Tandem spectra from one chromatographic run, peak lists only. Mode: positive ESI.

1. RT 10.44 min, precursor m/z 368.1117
{332.138, 1.00}; {333.143, 0.20};
{334.137, 0.16}; {296.161, 0.08};
{275.066, 0.07}; {368.115, 0.07};
{274.180, 0.05}; {260.045, 0.04}

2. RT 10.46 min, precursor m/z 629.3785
{284.257, 1.00}; {238.252, 0.75};
{346.133, 0.16}; {285.261, 0.15};
{239.255, 0.10}; {348.130, 0.06};
{95.085, 0.06}; {109.101, 0.05}

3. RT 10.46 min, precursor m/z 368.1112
{332.138, 1.00}; {334.136, 0.18};
{333.141, 0.15}; {296.161, 0.11};
{368.115, 0.07}; {275.069, 0.06};
{274.180, 0.05}; {218.116, 0.04};
{276.074, 0.04}; {190.121, 0.04}

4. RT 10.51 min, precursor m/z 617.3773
{226.252, 1.00}; {272.258, 0.92};
{227.256, 0.13}; {346.133, 0.11};
{273.262, 0.11}; {348.131, 0.05}

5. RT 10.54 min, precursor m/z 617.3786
{226.252, 1.00}; {272.258, 0.98};
{227.256, 0.13}; {273.261, 0.12};
{346.133, 0.11}; {348.130, 0.05}

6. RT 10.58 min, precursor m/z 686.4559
{119.085, 1.00}; {415.211, 0.45};
{135.080, 0.32}; {226.252, 0.29};
{272.258, 0.20}; {416.214, 0.11};
{281.138, 0.09}; {120.089, 0.08};
{107.085, 0.05}; {227.256, 0.05}

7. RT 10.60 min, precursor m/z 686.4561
{119.085, 1.00}; {415.211, 0.44};
{135.080, 0.32}; {226.253, 0.29};
{272.258, 0.19}; {416.214, 0.11};
{281.138, 0.09}; {120.089, 0.09};
{107.085, 0.05}; {227.256, 0.05}

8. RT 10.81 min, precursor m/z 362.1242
{362.128, 1.00}; {164.107, 0.17};
{146.060, 0.10}; {270.168, 0.07};
{184.015, 0.07}; {94.065, 0.06};
{172.169, 0.05}

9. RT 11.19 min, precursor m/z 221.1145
{221.116, 1.00}; {137.059, 0.31};
{165.054, 0.19}; {193.122, 0.18};
{95.049, 0.12}; {111.044, 0.10};
{107.048, 0.08}; {91.054, 0.06}

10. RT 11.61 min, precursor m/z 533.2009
{533.206, 1.00}; {533.368, 0.21}

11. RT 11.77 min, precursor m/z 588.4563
{312.289, 1.00}; {266.284, 0.98};
{313.293, 0.22}; {267.287, 0.17}

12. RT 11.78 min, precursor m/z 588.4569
{312.289, 1.00}; {266.284, 0.91};
{313.293, 0.19}; {267.287, 0.18};
{95.086, 0.05}

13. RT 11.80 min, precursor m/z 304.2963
{91.054, 1.00}; {304.299, 0.84};
{212.237, 0.23}; {92.057, 0.07}

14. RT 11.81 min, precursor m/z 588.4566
{312.289, 1.00}; {266.284, 0.94};
{313.293, 0.21}; {267.286, 0.18};
{109.100, 0.05}; {95.085, 0.05};
{97.100, 0.04}

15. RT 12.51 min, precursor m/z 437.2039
{437.207, 1.00}; {307.138, 0.67};
{261.043, 0.39}; {279.054, 0.30};
{298.132, 0.30}; {297.065, 0.26};
{195.012, 0.20}; {279.106, 0.20};
{204.981, 0.19}; {222.991, 0.15}

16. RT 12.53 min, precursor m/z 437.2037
{437.208, 1.00}; {307.138, 0.77};
{298.132, 0.38}; {261.043, 0.35};
{279.054, 0.31}; {297.065, 0.26};
{279.106, 0.24}; {195.012, 0.20};
{204.981, 0.19}; {235.064, 0.15}

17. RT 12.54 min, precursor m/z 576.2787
{301.141, 1.00}; {437.208, 0.28};
{437.710, 0.16}; {302.144, 0.10};
{251.075, 0.05}; {279.106, 0.05};
{438.211, 0.05}; {307.138, 0.04}

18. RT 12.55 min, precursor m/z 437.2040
{437.208, 1.00}; {307.137, 0.75};
{298.132, 0.40}; {261.043, 0.33};
{279.054, 0.28}; {297.064, 0.27};
{279.106, 0.24}; {204.981, 0.19};
{195.012, 0.18}; {222.991, 0.16}

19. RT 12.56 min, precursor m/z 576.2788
{301.141, 1.00}; {437.208, 0.23};
{437.710, 0.12}; {302.144, 0.10};
{251.075, 0.05}; {438.211, 0.04}

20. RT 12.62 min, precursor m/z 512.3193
{512.323, 1.00}; {89.060, 0.09};
{312.288, 0.07}; {133.086, 0.06};
{221.139, 0.06}; {301.141, 0.04};
{80.055, 0.03}

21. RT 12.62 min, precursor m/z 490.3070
{490.310, 1.00}; {89.060, 0.19};
{133.085, 0.13}; {177.111, 0.10};
{221.137, 0.09}; {199.124, 0.07};
{406.247, 0.07}; {353.305, 0.06};
{102.067, 0.06}; {80.054, 0.05}

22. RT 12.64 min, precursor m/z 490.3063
{490.310, 1.00}; {89.060, 0.19};
{133.086, 0.15}; {177.113, 0.08};
{353.307, 0.07}; {80.054, 0.06};
{102.067, 0.06}; {406.246, 0.05};
{221.137, 0.05}; {155.099, 0.03}

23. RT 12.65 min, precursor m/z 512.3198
{512.324, 1.00}; {312.289, 0.17};
{197.081, 0.11}; {301.142, 0.10};
{123.116, 0.08}; {89.060, 0.06};
{133.086, 0.05}

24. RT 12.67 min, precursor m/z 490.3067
{490.311, 1.00}; {177.113, 0.05};
{89.060, 0.05}; {221.137, 0.04}

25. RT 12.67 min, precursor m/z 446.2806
{446.284, 1.00}; {133.086, 0.17};
{89.060, 0.16}; {177.112, 0.11};
{362.223, 0.09}; {102.068, 0.08};
{221.138, 0.07}; {80.055, 0.06};
{124.080, 0.04}; {199.126, 0.04}

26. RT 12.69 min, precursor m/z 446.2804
{446.284, 1.00}; {89.060, 0.14};
{133.085, 0.11}; {102.067, 0.06};
{177.113, 0.06}; {362.224, 0.06};
{221.137, 0.05}; {80.055, 0.03};
{155.098, 0.03}

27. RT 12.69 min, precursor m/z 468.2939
{468.297, 1.00}; {89.060, 0.08};
{133.086, 0.06}; {177.111, 0.04}

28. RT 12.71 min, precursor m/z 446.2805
{446.284, 1.00}; {133.085, 0.07};
{89.060, 0.05}; {102.068, 0.05};
{177.111, 0.04}

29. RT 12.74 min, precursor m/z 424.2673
{424.271, 1.00}; {89.060, 0.11};
{133.086, 0.07}

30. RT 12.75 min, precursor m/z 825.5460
{825.553, 1.00}; {103.038, 0.02}

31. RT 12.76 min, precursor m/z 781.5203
{781.527, 1.00}; {103.039, 0.02}

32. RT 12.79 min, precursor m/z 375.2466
{375.250, 1.00}; {233.069, 0.05}

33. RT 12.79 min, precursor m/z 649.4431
{649.450, 1.00}; {301.141, 0.02};
{166.086, 0.02}; {103.040, 0.02};
{348.255, 0.01}; {375.252, 0.01};
{370.234, 0.01}; {247.207, 0.01};
{120.081, 0.01}

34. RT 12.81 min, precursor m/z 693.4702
{693.475, 1.00}; {166.086, 0.04};
{348.252, 0.03}; {120.081, 0.02};
{103.040, 0.01}; {247.206, 0.01}

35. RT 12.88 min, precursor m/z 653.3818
{653.386, 1.00}; {375.251, 0.12};
{595.382, 0.05}; {651.454, 0.04};
{376.255, 0.03}

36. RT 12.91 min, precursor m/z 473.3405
{473.345, 1.00}; {305.158, 0.01}

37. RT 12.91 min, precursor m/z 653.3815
{653.386, 1.00}; {375.251, 0.22};
{376.255, 0.06}; {595.380, 0.04};
{651.457, 0.03}

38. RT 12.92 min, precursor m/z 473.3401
{473.344, 1.00}; {305.157, 0.01}

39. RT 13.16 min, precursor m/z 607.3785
{607.384, 1.00}; {605.419, 0.09};
{133.085, 0.08}; {89.060, 0.07};
{516.312, 0.06}; {305.246, 0.04};
{177.112, 0.04}

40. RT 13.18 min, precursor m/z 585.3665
{585.370, 1.00}; {89.060, 0.10};
{305.245, 0.09}; {133.086, 0.09};
{494.301, 0.08}; {301.140, 0.07};
{221.137, 0.04}; {243.150, 0.04};
{177.112, 0.03}; {473.145, 0.03}

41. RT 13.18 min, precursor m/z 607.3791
{607.384, 1.00}; {605.413, 0.05};
{327.228, 0.04}; {89.060, 0.04};
{133.085, 0.04}; {305.247, 0.03};
{516.313, 0.03}

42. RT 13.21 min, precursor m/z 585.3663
{585.370, 1.00}; {305.244, 0.12};
{301.140, 0.07}; {89.060, 0.05};
{133.086, 0.04}; {177.113, 0.03};
{221.138, 0.02}

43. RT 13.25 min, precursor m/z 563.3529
{563.356, 1.00}; {133.085, 0.04};
{561.380, 0.03}; {89.059, 0.03};
{472.289, 0.02}; {177.111, 0.02}

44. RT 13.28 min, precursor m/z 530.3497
{439.252, 1.00}; {89.060, 0.73};
{133.086, 0.57}; {439.754, 0.37};
{177.112, 0.25}; {254.142, 0.22};
{232.128, 0.18}; {210.116, 0.17};
{144.076, 0.16}; {188.103, 0.14}

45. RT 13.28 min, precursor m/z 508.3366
{417.240, 1.00}; {89.060, 0.73};
{133.085, 0.71}; {417.741, 0.39};
{177.111, 0.33}; {232.130, 0.26};
{210.116, 0.22}; {188.103, 0.22};
{254.142, 0.20}; {166.089, 0.19}

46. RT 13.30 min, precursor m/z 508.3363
{417.238, 1.00}; {89.060, 0.73};
{133.086, 0.68}; {417.740, 0.38};
{232.129, 0.30}; {177.112, 0.30};
{210.116, 0.28}; {188.103, 0.24};
{166.089, 0.19}; {254.142, 0.19}

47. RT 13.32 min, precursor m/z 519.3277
{519.331, 1.00}; {89.060, 0.04};
{133.086, 0.04}; {417.741, 0.02};
{428.259, 0.02}; {177.111, 0.02};
{221.137, 0.02}; {102.067, 0.01};
{199.125, 0.01}; {243.151, 0.01}

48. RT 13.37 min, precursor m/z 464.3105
{373.213, 1.00}; {89.060, 0.94};
{133.086, 0.68}; {188.102, 0.40};
{210.115, 0.37}; {166.090, 0.36};
{373.715, 0.35}; {232.129, 0.27};
{177.111, 0.22}; {144.077, 0.21}

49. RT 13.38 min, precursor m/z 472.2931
{472.298, 1.00}; {373.214, 0.44};
{89.060, 0.28}; {133.086, 0.20};
{381.197, 0.18}; {373.715, 0.15};
{177.112, 0.10}; {277.095, 0.08};
{233.070, 0.08}; {232.129, 0.08}

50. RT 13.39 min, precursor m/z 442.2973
{89.060, 1.00}; {351.200, 0.85};
{133.086, 0.58}; {188.103, 0.44};
{166.090, 0.37}; {144.077, 0.33};
{210.116, 0.32}; {232.129, 0.29};
{351.701, 0.29}; {177.112, 0.21}

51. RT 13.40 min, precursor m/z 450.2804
{450.284, 1.00}; {351.200, 0.43};
{89.060, 0.23}; {359.184, 0.23};
{133.085, 0.17}; {351.700, 0.13};
{233.069, 0.12}; {359.685, 0.09};
{277.095, 0.09}; {177.112, 0.09}

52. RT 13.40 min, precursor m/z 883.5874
{883.596, 1.00}

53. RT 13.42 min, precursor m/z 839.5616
{839.569, 1.00}

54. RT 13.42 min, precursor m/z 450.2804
{450.284, 1.00}; {351.200, 0.39};
{89.060, 0.22}; {359.183, 0.21};
{133.086, 0.15}; {233.069, 0.12};
{177.111, 0.11}; {351.701, 0.11};
{359.684, 0.07}; {277.095, 0.07}

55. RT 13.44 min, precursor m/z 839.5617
{839.569, 1.00}

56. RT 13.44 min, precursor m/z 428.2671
{428.271, 1.00}; {337.169, 0.19};
{329.187, 0.17}; {233.070, 0.15};
{89.060, 0.12}; {277.097, 0.11};
{133.085, 0.08}; {315.157, 0.07};
{337.673, 0.06}; {189.042, 0.06}

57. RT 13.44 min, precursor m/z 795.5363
{795.543, 1.00}

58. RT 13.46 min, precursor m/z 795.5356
{795.543, 1.00}

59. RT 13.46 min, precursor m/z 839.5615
{839.568, 1.00}

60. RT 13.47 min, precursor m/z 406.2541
{406.257, 1.00}; {233.069, 0.19};
{315.156, 0.15}; {277.095, 0.13};
{293.143, 0.11}; {89.060, 0.09};
{189.044, 0.08}; {321.122, 0.06};
{133.085, 0.05}; {218.099, 0.05}

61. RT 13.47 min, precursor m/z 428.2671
{428.271, 1.00}; {337.169, 0.24};
{329.186, 0.16}; {233.069, 0.16};
{89.060, 0.15}; {277.095, 0.12};
{315.156, 0.10}; {133.086, 0.08};
{337.672, 0.07}; {293.143, 0.06}

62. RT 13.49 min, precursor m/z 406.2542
{406.258, 1.00}; {315.157, 0.16};
{233.069, 0.15}; {293.143, 0.14};
{277.096, 0.11}; {89.060, 0.07};
{189.043, 0.07}; {196.086, 0.06};
{315.659, 0.05}; {271.130, 0.05}

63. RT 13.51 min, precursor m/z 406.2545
{406.258, 1.00}; {315.156, 0.18};
{233.068, 0.16}; {277.096, 0.15};
{293.142, 0.12}; {189.043, 0.09};
{89.060, 0.07}; {315.658, 0.07};
{196.086, 0.06}; {251.079, 0.06}

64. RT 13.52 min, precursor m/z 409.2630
{409.265, 1.00}; {89.060, 0.11};
{133.085, 0.11}; {318.196, 0.06};
{407.258, 0.05}

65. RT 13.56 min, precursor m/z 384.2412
{384.244, 1.00}; {233.068, 0.19};
{293.144, 0.12}; {277.095, 0.11};
{271.131, 0.11}; {189.042, 0.08};
{251.079, 0.06}; {207.054, 0.06};
{183.079, 0.05}; {145.017, 0.05}

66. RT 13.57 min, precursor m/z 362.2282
{362.230, 1.00}; {233.068, 0.21};
{249.117, 0.14}; {189.043, 0.14};
{277.096, 0.12}; {227.103, 0.09};
{271.130, 0.09}; {207.054, 0.08};
{251.080, 0.08}; {161.065, 0.07}

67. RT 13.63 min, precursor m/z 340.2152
{340.219, 1.00}; {233.070, 0.17};
{189.042, 0.14}; {277.096, 0.10};
{227.104, 0.10}; {249.117, 0.09};
{161.064, 0.07}; {251.080, 0.06};
{183.078, 0.06}; {207.054, 0.06}

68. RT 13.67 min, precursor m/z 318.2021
{318.205, 1.00}; {233.069, 0.18};
{189.044, 0.16}; {183.077, 0.13};
{161.065, 0.11}; {205.091, 0.10};
{145.016, 0.08}; {227.104, 0.08};
{251.080, 0.08}; {139.051, 0.07}

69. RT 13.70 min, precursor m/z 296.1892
{296.192, 1.00}; {205.091, 0.24};
{161.064, 0.23}; {189.043, 0.17};
{233.070, 0.16}; {183.077, 0.13};
{207.053, 0.11}; {145.019, 0.09};
{277.095, 0.07}; {100.991, 0.06}

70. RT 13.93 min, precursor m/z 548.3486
{548.353, 1.00}; {89.060, 0.11};
{133.086, 0.08}; {450.275, 0.07};
{177.111, 0.04}; {221.139, 0.03};
{243.150, 0.03}; {102.068, 0.02}

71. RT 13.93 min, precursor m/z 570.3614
{570.364, 1.00}; {133.085, 0.04};
{89.059, 0.04}; {102.067, 0.02}

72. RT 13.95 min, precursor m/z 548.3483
{548.352, 1.00}; {89.060, 0.07};
{133.087, 0.05}; {450.276, 0.04};
{102.068, 0.02}; {439.753, 0.02};
{177.111, 0.02}

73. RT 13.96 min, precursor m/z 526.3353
{526.339, 1.00}; {89.060, 0.11};
{133.086, 0.10}; {428.260, 0.07};
{221.139, 0.04}; {177.112, 0.04};
{524.332, 0.03}; {417.741, 0.03};
{102.067, 0.02}; {428.765, 0.02}

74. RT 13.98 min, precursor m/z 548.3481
{548.352, 1.00}; {89.059, 0.05}

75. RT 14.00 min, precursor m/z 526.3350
{526.339, 1.00}; {89.060, 0.06};
{133.086, 0.04}; {177.111, 0.03};
{417.742, 0.02}; {428.261, 0.02}

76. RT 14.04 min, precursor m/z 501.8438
{395.225, 1.00}; {89.060, 0.43};
{395.728, 0.42}; {133.086, 0.28};
{403.209, 0.17}; {177.111, 0.17};
{396.230, 0.12}

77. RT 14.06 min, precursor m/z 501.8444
{395.226, 1.00}; {89.060, 0.50};
{133.085, 0.48}; {395.728, 0.36};
{403.208, 0.28}; {177.112, 0.19};
{144.076, 0.12}

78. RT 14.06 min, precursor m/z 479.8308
{373.213, 1.00}; {133.085, 0.45};
{89.060, 0.41}; {373.714, 0.40};
{381.195, 0.26}; {177.112, 0.25};
{210.116, 0.16}; {384.236, 0.16};
{221.139, 0.13}; {254.141, 0.11}

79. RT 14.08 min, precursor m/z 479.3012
{479.304, 1.00}; {373.212, 0.74};
{89.060, 0.28}; {373.715, 0.26};
{133.086, 0.25}; {381.195, 0.15};
{177.111, 0.11}; {233.068, 0.08};
{240.112, 0.07}; {381.698, 0.07}

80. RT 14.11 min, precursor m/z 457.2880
{457.291, 1.00}; {351.201, 0.66};
{89.060, 0.33}; {133.085, 0.25};
{359.182, 0.21}; {351.702, 0.21};
{177.112, 0.17}; {233.069, 0.12};
{359.683, 0.12}; {188.102, 0.09}

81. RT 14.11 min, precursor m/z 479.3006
{479.306, 1.00}; {373.213, 0.68};
{89.060, 0.43}; {133.086, 0.25};
{373.715, 0.22}; {381.195, 0.17};
{277.097, 0.12}; {381.697, 0.09};
{144.077, 0.09}

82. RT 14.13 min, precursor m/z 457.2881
{457.292, 1.00}; {351.200, 0.59};
{89.059, 0.31}; {359.183, 0.26};
{233.070, 0.13}; {351.702, 0.12};
{133.086, 0.11}; {177.113, 0.11};
{359.686, 0.10}; {277.097, 0.09}

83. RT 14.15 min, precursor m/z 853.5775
{853.583, 1.00}

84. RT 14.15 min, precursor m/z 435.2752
{435.279, 1.00}; {329.186, 0.25};
{337.169, 0.23}; {89.059, 0.22};
{133.086, 0.15}; {233.069, 0.15};
{337.670, 0.14}; {277.095, 0.11};
{177.111, 0.11}; {315.158, 0.07}

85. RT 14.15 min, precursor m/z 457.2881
{457.289, 1.00}; {351.200, 0.54};
{359.182, 0.29}; {89.060, 0.25};
{133.085, 0.23}; {177.111, 0.12};
{359.685, 0.10}; {351.703, 0.10};
{277.095, 0.09}

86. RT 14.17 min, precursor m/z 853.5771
{853.585, 1.00}; {850.637, 0.01}

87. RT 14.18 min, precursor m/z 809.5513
{809.558, 1.00}

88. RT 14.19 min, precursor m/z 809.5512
{809.558, 1.00}; {511.209, 0.01}

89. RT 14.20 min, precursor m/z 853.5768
{853.584, 1.00}

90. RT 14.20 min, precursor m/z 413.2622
{413.266, 1.00}; {315.156, 0.23};
{233.069, 0.15}; {89.060, 0.12};
{277.095, 0.11}; {293.144, 0.11};
{315.657, 0.10}; {251.080, 0.09};
{133.086, 0.09}; {161.064, 0.07}

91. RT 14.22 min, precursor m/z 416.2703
{416.274, 1.00}; {89.060, 0.09};
{133.086, 0.08}; {414.269, 0.06};
{177.111, 0.06}; {199.125, 0.04};
{102.068, 0.04}; {80.054, 0.03};
{155.100, 0.03}; {221.138, 0.03}

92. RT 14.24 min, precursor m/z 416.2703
{416.274, 1.00}; {133.086, 0.10};
{89.060, 0.07}; {414.269, 0.04}

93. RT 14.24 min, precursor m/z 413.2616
{413.265, 1.00}; {315.156, 0.15};
{233.069, 0.14}; {293.144, 0.12};
{277.095, 0.08}; {89.060, 0.08};
{315.659, 0.08}; {251.080, 0.07};
{183.077, 0.06}; {189.042, 0.06}

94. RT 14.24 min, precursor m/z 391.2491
{391.253, 1.00}; {293.143, 0.19};
{233.069, 0.15}; {277.095, 0.14};
{271.128, 0.10}; {189.043, 0.09};
{249.118, 0.09}; {251.079, 0.07};
{161.064, 0.06}; {196.084, 0.06}

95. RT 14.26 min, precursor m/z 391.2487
{391.252, 1.00}; {233.069, 0.21};
{293.144, 0.17}; {271.130, 0.12};
{277.096, 0.11}; {249.117, 0.09};
{189.042, 0.08}; {321.122, 0.06};
{89.060, 0.05}; {251.079, 0.05}

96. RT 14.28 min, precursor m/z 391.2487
{391.251, 1.00}; {293.144, 0.21};
{233.070, 0.21}; {271.129, 0.19};
{277.095, 0.15}; {251.079, 0.08};
{189.043, 0.08}; {174.072, 0.07};
{218.098, 0.07}; {207.052, 0.06}

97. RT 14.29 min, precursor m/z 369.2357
{369.239, 1.00}; {233.069, 0.23};
{271.131, 0.13}; {277.095, 0.12};
{249.117, 0.11}; {189.043, 0.10};
{227.103, 0.09}; {251.080, 0.06};
{89.060, 0.06}; {207.053, 0.06}

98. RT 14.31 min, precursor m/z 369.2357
{369.239, 1.00}; {233.069, 0.23};
{249.117, 0.17}; {271.129, 0.15};
{277.096, 0.13}; {189.042, 0.13};
{207.053, 0.11}; {227.104, 0.09};
{183.077, 0.08}; {251.080, 0.07}

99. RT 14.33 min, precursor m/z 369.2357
{369.239, 1.00}; {233.070, 0.17};
{249.117, 0.15}; {271.131, 0.15};
{277.096, 0.14}; {189.043, 0.11};
{161.064, 0.09}; {227.105, 0.08};
{251.081, 0.07}; {321.121, 0.06}

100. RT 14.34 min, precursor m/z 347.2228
{347.227, 1.00}; {233.070, 0.23};
{227.104, 0.12}; {277.098, 0.12};
{189.044, 0.12}; {249.117, 0.09};
{205.091, 0.08}; {183.078, 0.07};
{251.079, 0.07}; {145.017, 0.07}

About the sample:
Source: Burkholderia
Instrument: impact
Time: 48 h
Extract: ethyl acetate
Medium: LB
Title: Burkholderia trimethoprim LB
MassIVE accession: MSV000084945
